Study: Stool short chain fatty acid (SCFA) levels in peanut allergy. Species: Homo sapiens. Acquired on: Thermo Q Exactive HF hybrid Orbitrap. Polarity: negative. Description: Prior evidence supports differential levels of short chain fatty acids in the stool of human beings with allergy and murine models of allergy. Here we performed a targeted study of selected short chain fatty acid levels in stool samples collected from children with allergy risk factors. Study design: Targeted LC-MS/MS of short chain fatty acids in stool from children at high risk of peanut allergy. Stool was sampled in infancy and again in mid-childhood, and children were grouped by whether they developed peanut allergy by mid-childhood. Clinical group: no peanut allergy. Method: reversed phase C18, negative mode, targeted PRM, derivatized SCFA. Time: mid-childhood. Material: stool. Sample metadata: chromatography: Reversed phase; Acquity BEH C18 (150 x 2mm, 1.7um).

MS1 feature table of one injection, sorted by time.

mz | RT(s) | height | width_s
187.0066 | 323 | 2.9e4 | 4
235.9902 | 323 | 2.8e4 | 4
175.9681 | 323 | 6.2e3 | 4
214.0485 | 324 | 8.7e3 | 54
174.9965 | 324 | 8.3e3 | 4
344.8224 | 324 | 7.4e3 | 21
341.9061 | 324 | 6.9e3 | 8
191.0193 | 324 | 7.8e3 | 10
429.8603 | 324 | 7.4e3 | 30
229.9011 | 324 | 6.8e3 | 6
172.8314 | 324 | 5.8e3 | 8
368.8901 | 325 | 6.7e3 | 9
336.1684 | 325 | 1.3e4 | 2
349.0135 | 325 | 6.9e3 | 6
248.9000 | 325 | 6.8e3 | 15
366.1786 | 325 | 1.4e4 | 3
245.1607 | 325 | 1.3e4 | 3
252.9952 | 325 | 6.6e3 | 23
291.0077 | 326 | 1.2e4 | 4
276.9920 | 326 | 7.5e3 | 11
235.8617 | 326 | 2.8e4 | 7
353.8575 | 326 | 8.0e3 | 5
287.0889 | 326 | 7.0e3 | 2
216.9370 | 327 | 9.9e3 | 29
194.9327 | 327 | 6.6e3 | 3
318.8753 | 327 | 5.9e3 | 3
322.0356 | 328 | 9.4e3 | 4
152.9776 | 328 | 6.2e3 | 4
358.9619 | 328 | 9.5e3 | 3
219.9232 | 328 | 9.5e3 | 4
414.9965 | 328 | 7.5e3 | 3
323.9010 | 328 | 6.4e3 | 9
159.8861 | 328 | 6.2e3 | 8
394.9385 | 328 | 1.9e4 | 3
386.9070 | 328 | 1.4e4 | 2
221.0042 | 328 | 9.6e3 | 27
152.0457 | 328 | 9.1e3 | 3
154.0138 | 328 | 8.0e3 | 20
187.0971 | 328 | 6.8e3 | 5
191.9314 | 328 | 6.6e3 | 4
225.0646 | 328 | 3.3e4 | 2
342.0039 | 328 | 1.7e4 | 3
236.7590 | 328 | 1.5e4 | 4
384.9099 | 328 | 1.1e4 | 3
436.9782 | 328 | 1.1e4 | 3
322.0450 | 328 | 9.9e3 | 3
404.9675 | 328 | 9.0e3 | 2
348.9330 | 328 | 8.7e3 | 3
394.1736 | 328 | 7.8e3 | 1
325.9933 | 328 | 7.6e3 | 3
269.0058 | 328 | 7.2e3 | 8
354.0262 | 328 | 6.9e3 | 2
153.0161 | 328 | 6.8e3 | 26
240.9028 | 328 | 6.0e3 | 2
322.9565 | 329 | 2.8e4 | 4
396.9356 | 329 | 1.1e4 | 3
338.0612 | 329 | 9.6e3 | 2
360.0432 | 329 | 9.4e3 | 3
182.9881 | 329 | 7.4e3 | 17
150.9337 | 329 | 7.3e3 | 26
207.0119 | 329 | 1.1e4 | 4
301.0061 | 329 | 9.5e3 | 2
165.0550 | 329 | 7.2e3 | 3
181.0094 | 329 | 7.0e3 | 11
231.8538 | 329 | 6.4e3 | 5
208.0725 | 329 | 6.3e3 | 3
308.9166 | 329 | 6.3e3 | 5
166.9261 | 329 | 6.2e3 | 2
186.9819 | 329 | 6.1e3 | 4
248.7527 | 329 | 6.0e3 | 2
233.8562 | 329 | 7.1e3 | 15
359.8717 | 329 | 6.2e3 | 3
336.1319 | 329 | 2.5e4 | 3
353.8568 | 329 | 8.3e3 | 3
360.1055 | 329 | 8.3e3 | 3
173.9440 | 329 | 7.4e3 | 7
256.8898 | 330 | 6.8e3 | 6
294.1101 | 330 | 6.8e3 | 2
283.9296 | 330 | 6.5e3 | 5
369.9061 | 330 | 6.1e3 | 5
235.9907 | 330 | 2.7e4 | 7
207.9843 | 330 | 1.1e4 | 7
372.1086 | 330 | 6.4e3 | 2
363.8699 | 330 | 6.3e3 | 4
306.9037 | 330 | 7.8e3 | 8
174.9969 | 330 | 7.8e3 | 8
357.8579 | 330 | 6.1e3 | 9
182.0452 | 331 | 9.9e3 | 8
298.1048 | 331 | 8.6e3 | 3
178.0253 | 331 | 8.1e3 | 8
159.9384 | 331 | 6.6e3 | 11
240.8708 | 331 | 6.5e3 | 4
182.9768 | 331 | 6.0e3 | 21
227.9128 | 331 | 6.0e3 | 11
181.0380 | 332 | 1.6e4 | 7
304.9067 | 332 | 1.3e4 | 8
353.8576 | 332 | 9.5e3 | 5
227.9981 | 332 | 5.9e3 | 3
278.9302 | 332 | 2.2e4 | 7
218.0151 | 333 | 1.7e4 | 8
280.9277 | 333 | 6.3e3 | 5
191.9307 | 333 | 6.0e3 | 5
235.8613 | 333 | 2.8e4 | 4
174.9145 | 333 | 8.6e3 | 7
169.0500 | 333 | 6.9e3 | 9
411.8554 | 333 | 6.1e3 | 9
248.0291 | 334 | 1.5e4 | 8
203.0134 | 334 | 7.1e3 | 28
369.8615 | 334 | 5.9e3 | 6
320.0504 | 334 | 2.5e4 | 4
314.0999 | 334 | 1.1e4 | 3
238.0832 | 334 | 1.1e4 | 4
187.8938 | 334 | 7.4e3 | 29
351.9883 | 334 | 6.1e3 | 3
314.9357 | 334 | 6.0e3 | 3
237.9076 | 334 | 7.5e3 | 26
180.0845 | 334 | 7.2e3 | 5
360.1055 | 335 | 9.0e3 | 3
191.9310 | 335 | 7.8e3 | 6
276.9919 | 335 | 7.1e3 | 6
366.1787 | 335 | 9.9e3 | 2
319.8100 | 335 | 6.4e3 | 10
231.8713 | 335 | 6.3e3 | 6
166.9261 | 335 | 6.2e3 | 4
175.9681 | 336 | 6.6e3 | 10
171.0194 | 336 | 6.5e3 | 7
283.9296 | 336 | 5.9e3 | 4
235.9911 | 336 | 2.7e4 | 3
329.1372 | 336 | 8.8e3 | 2
174.9972 | 336 | 7.9e3 | 8
191.0192 | 336 | 6.7e3 | 3
375.1427 | 336 | 8.8e3 | 2
242.8747 | 336 | 6.7e3 | 7
170.8702 | 336 | 6.1e3 | 11
209.9293 | 336 | 5.9e3 | 7
492.8064 | 336 | 5.9e3 | 4
235.8630 | 337 | 2.3e4 | 4
353.8574 | 337 | 7.2e3 | 5
217.0128 | 337 | 7.7e3 | 5
336.1684 | 337 | 7.0e3 | 2
372.9038 | 337 | 6.1e3 | 7
166.9261 | 338 | 7.4e3 | 3
253.0107 | 338 | 6.2e3 | 3
164.8355 | 338 | 6.0e3 | 11
235.9902 | 338 | 2.7e4 | 3
207.9844 | 338 | 1.0e4 | 6
266.9243 | 338 | 7.4e3 | 7
252.9951 | 338 | 6.3e3 | 5
240.8708 | 338 | 6.1e3 | 6
353.8573 | 338 | 8.2e3 | 2
333.9299 | 338 | 6.3e3 | 3
319.8880 | 338 | 6.7e3 | 5
184.0246 | 338 | 6.4e3 | 5
346.1162 | 339 | 2.8e4 | 3
291.8750 | 339 | 6.1e3 | 2
183.0066 | 339 | 5.9e3 | 3
235.8615 | 339 | 2.7e4 | 3
324.0954 | 339 | 1.1e4 | 3
154.0138 | 339 | 5.9e3 | 7
272.9251 | 339 | 5.9e3 | 6
207.8777 | 339 | 9.9e3 | 4
174.9147 | 339 | 8.4e3 | 6
327.8598 | 339 | 6.5e3 | 2
318.8753 | 339 | 5.9e3 | 6
165.0550 | 340 | 6.6e3 | 4
273.0635 | 340 | 1.5e4 | 3
222.8991 | 340 | 8.0e3 | 13
271.0214 | 340 | 1.1e4 | 8
265.9510 | 340 | 9.5e3 | 26
154.8977 | 340 | 6.5e3 | 3
248.9992 | 340 | 6.3e3 | 1
288.9369 | 340 | 6.2e3 | 30
341.9061 | 340 | 6.5e3 | 3
173.9440 | 340 | 6.0e3 | 2
170.8702 | 341 | 6.1e3 | 1
270.1260 | 341 | 3.3e4 | 4
153.0519 | 341 | 2.9e4 | 1
253.0106 | 341 | 7.1e3 | 2
219.0085 | 341 | 1.2e4 | 4
207.9846 | 341 | 1.1e4 | 3
289.0121 | 341 | 7.8e3 | 6
401.1714 | 342 | 1.8e4 | 3
264.9348 | 342 | 1.0e4 | 73
179.0344 | 342 | 7.1e3 | 6
232.9882 | 342 | 2.1e4 | 3
236.7589 | 342 | 1.5e4 | 4
326.0999 | 342 | 9.2e3 | 2
186.9819 | 342 | 8.1e3 | 10
323.1365 | 342 | 1.8e4 | 2
277.0024 | 342 | 1.1e4 | 3
181.0092 | 342 | 7.3e3 | 8
374.9072 | 343 | 1.2e4 | 3
236.0468 | 343 | 1.9e4 | 5
235.1137 | 343 | 1.2e4 | 3
399.9576 | 343 | 2.1e4 | 3
452.0674 | 343 | 2.0e4 | 5
449.0485 | 343 | 1.8e4 | 5
334.9977 | 343 | 1.0e4 | 8
254.9899 | 343 | 2.0e4 | 6
180.9230 | 343 | 1.9e4 | 15
446.9067 | 343 | 1.8e4 | 2
333.9671 | 343 | 1.6e4 | 4
153.6786 | 343 | 1.1e4 | 2
307.0022 | 343 | 1.0e4 | 3
426.1024 | 344 | 2.2e4 | 5
477.9741 | 344 | 2.0e4 | 5
429.1210 | 344 | 3.4e4 | 5
328.9512 | 344 | 2.8e4 | 5
193.0492 | 344 | 1.8e4 | 5
150.0188 | 344 | 1.8e4 | 3
403.8790 | 344 | 1.6e4 | 4
443.8660 | 344 | 1.4e4 | 18
261.0690 | 344 | 1.4e4 | 5
320.9193 | 344 | 2.8e4 | 7
292.0250 | 344 | 2.8e4 | 5
165.0186 | 344 | 2.6e4 | 54
153.0630 | 344 | 2.2e4 | 5
300.9769 | 344 | 1.8e4 | 6
259.0656 | 344 | 1.2e4 | 2
300.9969 | 344 | 2.8e4 | 5
292.0345 | 344 | 2.6e4 | 5
452.9236 | 344 | 2.4e4 | 2
171.0657 | 344 | 2.1e4 | 12
277.0945 | 344 | 1.7e4 | 3
296.9724 | 345 | 3.2e4 | 7
235.9903 | 345 | 3.1e4 | 9
173.0813 | 345 | 2.2e4 | 19
305.9939 | 345 | 2.1e4 | 4
288.9726 | 345 | 1.9e4 | 7
196.3430 | 345 | 1.8e4 | 4
197.8118 | 345 | 1.8e4 | 6
396.1632 | 345 | 1.8e4 | 4
250.8876 | 345 | 1.7e4 | 4
237.0355 | 345 | 1.7e4 | 3
297.0012 | 345 | 1.4e4 | 8
271.0135 | 345 | 2.6e4 | 3
176.8168 | 345 | 2.4e4 | 14
425.0990 | 345 | 2.3e4 | 4
190.9471 | 345 | 2.1e4 | 9
262.8514 | 345 | 2.0e4 | 3
234.0432 | 345 | 1.6e4 | 6
193.3411 | 345 | 1.1e4 | 3
333.8986 | 345 | 1.1e4 | 11
236.9992 | 345 | 2.2e4 | 7
181.0805 | 345 | 2.2e4 | 6
389.1222 | 345 | 2.1e4 | 4
200.1648 | 345 | 1.6e4 | 3
237.0539 | 345 | 1.2e4 | 3
393.1444 | 346 | 2.3e4 | 4
232.9881 | 346 | 2.2e4 | 3
228.9086 | 346 | 2.0e4 | 4
309.8704 | 346 | 1.9e4 | 2
429.0118 | 346 | 1.6e4 | 2
289.0241 | 346 | 3.4e4 | 3
231.0309 | 346 | 3.3e4 | 4
294.9432 | 346 | 1.8e4 | 6
402.0253 | 346 | 1.8e4 | 3
360.1320 | 346 | 1.5e4 | 3
166.9072 | 346 | 1.4e4 | 5
454.2583 | 346 | 3.0e4 | 2
241.0660 | 346 | 2.9e4 | 5
291.9561 | 346 | 2.5e4 | 6
164.0459 | 346 | 2.5e4 | 3
162.8384 | 346 | 2.4e4 | 12
347.0849 | 346 | 1.9e4 | 3
176.0459 | 346 | 1.6e4 | 5
196.3433 | 346 | 1.5e4 | 1
154.9954 | 346 | 1.4e4 | 5
251.8223 | 346 | 1.3e4 | 6
176.8836 | 346 | 1.2e4 | 46
180.8125 | 346 | 1.1e4 | 6
203.3274 | 347 | 2.0e4 | 4
233.9468 | 347 | 2.3e4 | 38
232.9447 | 347 | 1.6e4 | 68
254.9172 | 347 | 1.5e4 | 2
302.9751 | 347 | 1.3e4 | 2
296.0890 | 347 | 1.1e4 | 3
282.0735 | 347 | 1.0e4 | 6
320.8912 | 347 | 1.4e4 | 5
399.9204 | 347 | 1.2e4 | 61
177.0399 | 347 | 8.9e3 | 10
234.9340 | 347 | 1.9e4 | 3
192.8901 | 347 | 1.7e4 | 67
187.0066 | 347 | 1.6e4 | 4
217.0129 | 347 | 1.0e4 | 5
442.8948 | 347 | 6.0e3 | 11
447.1769 | 348 | 3.3e4 | 3
178.0616 | 348 | 1.4e4 | 2
286.9125 | 348 | 1.2e4 | 2
172.9291 | 348 | 9.4e3 | 43
221.0240 | 348 | 9.3e3 | 4
170.8702 | 348 | 9.0e3 | 5
159.0655 | 348 | 9.0e3 | 40
163.8462 | 348 | 7.2e3 | 30
286.9964 | 348 | 7.1e3 | 12
186.8876 | 348 | 1.3e4 | 65
234.1581 | 348 | 1.2e4 | 7
222.9109 | 348 | 1.1e4 | 4
159.9811 | 348 | 1.0e4 | 65
206.8400 | 348 | 9.7e3 | 24
219.8625 | 348 | 2.4e4 | 47
352.8725 | 348 | 1.9e4 | 27
256.0385 | 348 | 1.8e4 | 3
163.9407 | 348 | 1.8e4 | 36
236.7590 | 348 | 1.2e4 | 4
437.1481 | 348 | 1.2e4 | 2
339.9088 | 348 | 1.4e4 | 52
180.9228 | 348 | 1.3e4 | 1
201.9058 | 348 | 1.3e4 | 21
157.0499 | 348 | 9.7e3 | 43
158.0815 | 348 | 8.8e3 | 8
171.9311 | 348 | 8.5e3 | 34
197.9396 | 348 | 8.3e3 | 5
239.9786 | 348 | 6.0e3 | 2
277.0945 | 349 | 1.0e4 | 2
330.8997 | 349 | 8.9e3 | 63
353.8563 | 349 | 8.8e3 | 9
237.9076 | 349 | 7.7e3 | 11
311.8523 | 349 | 7.7e3 | 61
257.9193 | 349 | 7.2e3 | 3
292.9093 | 349 | 6.7e3 | 38
218.9822 | 349 | 6.5e3 | 30
197.1263 | 349 | 2.1e4 | 3
182.9212 | 349 | 1.5e4 | 66
174.9980 | 349 | 1.1e4 | 5
226.8977 | 349 | 1.0e4 | 9
209.9195 | 349 | 9.7e3 | 6
231.9772 | 349 | 6.6e3 | 2
233.9117 | 349 | 6.3e3 | 2
152.9776 | 349 | 6.0e3 | 9
392.8470 | 349 | 5.8e3 | 6
366.2039 | 349 | 1.2e4 | 2
295.8821 | 349 | 8.6e3 | 21
326.9042 | 349 | 7.8e3 | 65
240.9109 | 349 | 6.9e3 | 59
235.8617 | 350 | 2.7e4 | 8
287.9061 | 350 | 1.9e4 | 39
233.0434 | 350 | 1.7e4 | 1
314.8511 | 350 | 9.4e3 | 42
184.8968 | 350 | 6.2e3 | 2
250.1452 | 350 | 1.3e4 | 66
304.9177 | 350 | 1.2e4 | 37
174.9144 | 350 | 9.6e3 | 8
378.7792 | 350 | 8.9e3 | 23
420.8603 | 350 | 7.9e3 | 37
362.9416 | 350 | 6.1e3 | 9
225.0618 | 350 | 6.0e3 | 8
164.8969 | 350 | 1.1e4 | 27
269.9263 | 350 | 7.5e3 | 16
250.0472 | 350 | 8.1e3 | 3
319.0862 | 350 | 7.7e3 | 2
199.9359 | 350 | 5.8e3 | 5
170.9848 | 351 | 8.4e3 | 23
294.9863 | 351 | 8.0e3 | 63
187.8939 | 351 | 6.4e3 | 36
186.9819 | 351 | 7.1e3 | 61
255.8579 | 351 | 5.9e3 | 2
189.8703 | 351 | 1.4e4 | 28
433.8718 | 351 | 1.2e4 | 59
408.1532 | 351 | 1.1e4 | 2
283.9544 | 351 | 7.3e3 | 19
211.0031 | 351 | 7.2e3 | 40
209.9211 | 351 | 9.9e3 | 11
164.8355 | 351 | 6.2e3 | 5
283.0214 | 351 | 6.2e3 | 8
198.8849 | 351 | 5.9e3 | 8
222.8991 | 352 | 7.1e3 | 43
424.8188 | 352 | 1.0e4 | 50
267.8873 | 352 | 6.1e3 | 6
251.8638 | 352 | 1.7e4 | 26
321.9040 | 352 | 1.0e4 | 59
219.9311 | 352 | 7.8e3 | 42
166.9261 | 352 | 6.6e3 | 10
263.8558 | 352 | 6.1e3 | 11
248.9001 | 352 | 6.0e3 | 3
161.9129 | 353 | 6.3e3 | 3
252.0992 | 353 | 6.1e3 | 3
226.9276 | 353 | 9.8e3 | 24
412.1270 | 353 | 7.1e3 | 2
240.9029 | 353 | 6.3e3 | 2
343.9065 | 353 | 1.1e4 | 21
226.9007 | 353 | 1.0e4 | 50
207.9844 | 353 | 9.2e3 | 7
235.9908 | 354 | 2.5e4 | 7
174.9966 | 354 | 7.7e3 | 6
168.9910 | 354 | 6.8e3 | 15
341.9061 | 354 | 6.2e3 | 4
197.9398 | 355 | 6.6e3 | 6
174.8281 | 355 | 5.9e3 | 3
242.8748 | 355 | 7.6e3 | 8
161.8492 | 355 | 7.4e3 | 36
159.9384 | 355 | 7.3e3 | 32
223.8480 | 355 | 6.0e3 | 9
170.8326 | 355 | 2.5e4 | 62
172.8296 | 355 | 1.4e4 | 31
216.8693 | 355 | 6.2e3 | 15
269.8454 | 355 | 6.0e3 | 11
245.1607 | 355 | 6.3e3 | 2
267.8483 | 356 | 3.2e4 | 64
173.8286 | 356 | 3.0e4 | 61
